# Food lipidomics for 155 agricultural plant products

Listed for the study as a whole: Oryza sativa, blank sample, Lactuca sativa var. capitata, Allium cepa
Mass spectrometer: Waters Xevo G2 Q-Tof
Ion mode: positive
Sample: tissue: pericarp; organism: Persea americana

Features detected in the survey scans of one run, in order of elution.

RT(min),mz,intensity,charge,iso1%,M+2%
5.60,784.5795,5.6e2,-,-,-
5.63,1020.7765,1.5e3,1,35,-
5.63,1019.7773,1.3e3,-,-,-
5.63,1002.7534,9.3e2,-,-,-
5.63,712.6224,6.2e2,-,-,-
5.63,900.7506,4.5e2,-,-,-
5.66,852.6647,2.1e3,-,-,-
5.66,880.6898,2.0e3,1,37,-
5.66,765.6303,5.3e2,-,-,-
5.66,747.6063,5.1e2,-,-,-
5.68,748.6100,1.8e3,-,-,-
5.68,871.5816,1.4e3,-,-,-
5.68,762.6226,5.9e2,-,-,-
5.68,279.1578,5.9e2,-,-,-
5.68,830.7039,5.7e2,-,-,-
5.70,886.6519,5.7e2,-,-,-
5.70,690.5289,5.5e2,-,-,-
5.70,449.3183,4.9e2,-,-,-
5.70,189.0921,4.3e2,-,-,-
5.72,706.5957,1.7e3,1,36,-
5.72,392.2942,9.3e2,-,-,-
5.72,872.6111,7.1e2,-,-,-
5.73,170.1291,2.3e3,-,-,-
5.73,868.6798,1.9e3,-,-,-
5.75,662.6006,1.5e3,1,36,-
5.75,114.0917,1.4e3,-,-,-
5.75,896.7047,8.1e2,-,-,-
5.75,872.6664,5.0e2,-,-,-
5.75,371.3162,4.5e2,-,-,-
5.77,670.6265,1.9e3,-,-,-
5.77,842.7040,1.5e3,-,-,-
5.77,906.7155,1.1e3,-,-,-
5.77,790.6375,5.0e2,-,-,-
5.78,228.1972,2.3e3,-,-,-
5.78,928.7566,1.1e3,-,-,-
5.78,626.5731,8.8e2,-,-,-
5.78,874.6595,7.8e2,-,-,-
5.80,943.5520,1.3e3,-,-,-
5.80,896.7265,6.5e2,-,-,-
5.80,945.5605,5.9e2,1,55,-
5.80,979.5855,5.9e2,-,-,-
5.80,667.5680,5.6e2,-,-,-
5.80,829.6594,5.2e2,-,-,-
5.80,449.3396,4.4e2,-,-,-
5.81,900.7305,6.6e2,-,-,-
5.81,861.6744,6.0e2,-,-,-
5.81,924.7436,4.7e2,-,-,-
5.81,1002.7600,1.6e3,1,41,-
5.81,1046.7914,9.0e2,-,-,-
5.81,876.6247,6.8e2,-,-,-
5.82,427.3751,1.2e3,-,-,-
5.82,114.0929,8.5e2,-,-,-
5.82,996.7753,7.9e2,-,-,-
5.82,902.7223,7.2e2,-,-,-
5.82,817.6689,5.8e2,-,-,-
5.83,392.2869,1.5e3,-,-,-
5.83,980.7693,4.6e2,-,-,-
5.84,844.6657,8.8e2,-,-,-
5.85,660.5982,1.2e3,-,-,-
5.85,800.7349,7.8e2,-,-,-
5.85,1054.8007,5.1e2,-,-,-
5.86,978.7446,1.0e3,-,-,-
5.86,171.1486,8.8e2,-,-,-
5.86,896.6894,7.5e2,-,-,-
5.86,111.0930,4.4e2,-,-,-
5.86,848.6298,4.3e2,-,-,-
5.87,643.5634,1.5e3,-,-,-
5.87,420.3191,1.5e3,-,-,-
5.87,804.6663,1.3e3,-,-,-
5.87,670.5649,9.6e2,-,-,-
5.87,642.5535,8.6e2,-,-,-
5.87,698.5958,4.8e2,-,-,-
5.88,816.6426,1.7e3,-,-,-
5.88,701.6083,1.4e3,1,41,-
5.88,427.3830,9.4e2,-,-,-
5.88,878.7286,6.0e2,1,54,-
5.88,801.7265,5.9e2,-,-,-
5.88,690.5076,4.3e2,-,-,-
5.88,895.6927,1.7e3,-,-,-
5.88,129.1036,1.3e3,-,-,-
5.88,836.6037,1.1e3,1,59,-
5.88,661.5940,8.0e2,-,-,-
5.88,630.5700,7.2e2,-,-,-
5.88,978.7680,6.0e2,-,-,-
5.88,927.7305,5.8e2,-,-,-
5.88,633.5001,5.0e2,-,-,-
5.88,724.6463,4.6e2,-,-,-
5.88,671.6051,4.3e2,-,-,-
5.89,1051.7230,1.3e3,-,-,-
5.89,902.7438,7.1e2,-,-,-
5.89,925.7217,4.4e2,-,-,-
5.91,844.6887,1.5e3,-,-,-
5.91,848.6406,1.0e3,1,17,-
5.91,118.0861,9.3e2,-,-,-
5.91,149.0264,8.5e2,-,-,-
5.91,615.5688,8.0e2,-,-,-
5.92,869.5589,1.9e3,1,66,-
5.92,889.5937,1.6e3,-,-,-
5.92,1047.7659,1.4e3,-,-,-
5.92,614.5700,1.2e3,-,-,-
5.92,1022.7936,7.3e2,-,-,-
5.92,928.7414,7.0e2,-,-,-
5.92,1046.7666,2.2e3,1,59,-
5.92,1051.6999,1.3e3,-,-,-
5.92,802.6325,1.1e3,-,-,-
5.92,710.6084,8.8e2,-,-,-
5.92,279.1605,7.6e2,-,-,-
5.92,903.5317,5.6e2,-,-,-
5.93,669.5744,1.8e3,-,-,-
5.93,188.9610,1.6e3,-,-,-
5.93,399.3457,1.3e3,-,-,-
5.93,856.6727,1.1e3,-,-,-
5.93,740.6417,5.7e2,-,-,-
5.93,279.1547,5.0e2,-,-,-
5.95,675.4933,1.6e3,-,-,-
5.95,770.6495,1.4e3,1,37,-
5.95,711.5952,7.4e2,-,-,-
5.95,661.5397,5.8e2,-,-,-
5.96,724.5990,1.2e3,1,73,-
5.96,710.5877,9.3e2,-,-,-
5.96,784.6645,6.9e2,-,-,-
5.96,114.0969,6.9e2,-,-,-
5.96,924.7291,5.8e2,-,-,-
5.96,738.6142,5.7e2,-,-,-
5.99,1026.7548,5.3e2,-,-,-
5.99,804.6733,4.4e2,-,-,-
6.01,908.7206,2.0e3,-,-,-
6.01,708.6132,1.6e3,-,-,-
6.01,680.4805,1.5e3,-,-,-
6.01,102.0934,6.5e2,-,-,-
6.01,738.6544,5.1e2,-,-,-
6.04,854.7033,2.1e3,1,83,-
6.04,701.5120,1.9e3,-,-,-
6.04,909.7383,1.8e3,-,-,-
6.04,750.6197,1.7e3,-,-,-
6.04,709.6094,1.5e3,-,-,-
6.04,766.6410,1.5e3,-,-,-
6.04,764.6351,1.2e3,-,-,-
6.04,797.6645,1.2e3,-,-,-
6.04,810.6676,1.0e3,-,-,-
6.04,768.6518,8.9e2,-,-,-
6.04,928.7432,6.0e2,1,67,-
6.04,927.7482,4.4e2,-,-,-
6.07,908.7529,1.2e3,-,-,-
6.07,840.6690,7.2e2,1,80,-
6.07,928.7625,6.7e2,-,-,-
6.07,839.6946,4.5e2,-,-,-
6.09,792.6753,1.1e3,-,-,-
6.09,171.1501,1.1e3,-,-,-
6.09,845.6760,7.3e2,-,-,-
6.09,103.1121,7.3e2,-,-,-
6.09,397.3801,7.2e2,-,-,-
6.09,878.6336,5.6e2,-,-,-
6.09,889.5023,4.7e2,-,-,-
6.12,886.7368,2.3e3,-,-,-
6.12,496.5169,2.0e3,-,-,-
6.12,1028.7774,1.7e3,-,-,-
6.12,904.7608,1.0e3,-,-,-
6.12,898.7400,9.6e2,-,-,-
6.12,902.7300,8.0e2,-,-,-
6.12,930.7837,6.9e2,-,-,-
6.12,980.7712,6.2e2,-,-,-
6.12,997.7779,5.4e2,-,-,-
6.15,823.6620,2.3e3,-,-,-
6.15,658.5928,1.4e3,-,-,-
6.15,886.7223,1.3e3,-,-,-
6.15,188.9534,1.2e3,-,-,-
6.15,700.6180,8.7e2,-,-,-
6.15,851.6342,6.2e2,-,-,-
6.15,886.7595,5.9e2,-,-,-
6.15,114.0872,4.8e2,-,-,-
6.15,444.4022,4.3e2,-,-,-
6.16,814.6690,1.9e3,1,57,-
6.16,926.7485,8.6e2,-,-,-
6.16,825.7036,5.9e2,-,-,-
6.18,766.6211,1.2e3,-,-,-
6.18,788.5971,1.1e3,-,-,-
6.18,765.6204,1.1e3,-,-,-
6.18,907.6939,9.2e2,-,-,-
6.18,690.5026,5.5e2,-,-,-
6.18,433.3278,4.7e2,-,-,-
6.20,876.7238,1.1e3,1,34,-
6.20,321.2776,5.1e2,-,-,-
6.20,938.7711,4.7e2,-,-,-
6.22,906.7029,1.1e3,-,-,-
6.22,884.7096,1.1e3,-,-,-
6.22,929.6273,1.0e3,-,-,-
6.22,171.1493,9.6e2,-,-,-
6.22,870.6748,9.4e2,-,-,-
6.22,870.5551,7.7e2,-,-,-
6.22,1002.7653,5.0e2,-,-,-
6.22,947.7710,4.6e2,-,-,-
6.24,906.7187,1.7e3,-,-,-
6.24,894.5531,1.2e3,1,27,-
6.24,873.3927,8.1e2,-,-,-
6.24,884.7329,8.1e2,-,-,-
6.24,691.5050,4.5e2,-,-,-
6.27,844.7002,1.6e3,1,74,-
6.27,871.3687,1.6e3,3,112,-
6.27,872.7269,1.5e3,-,-,-
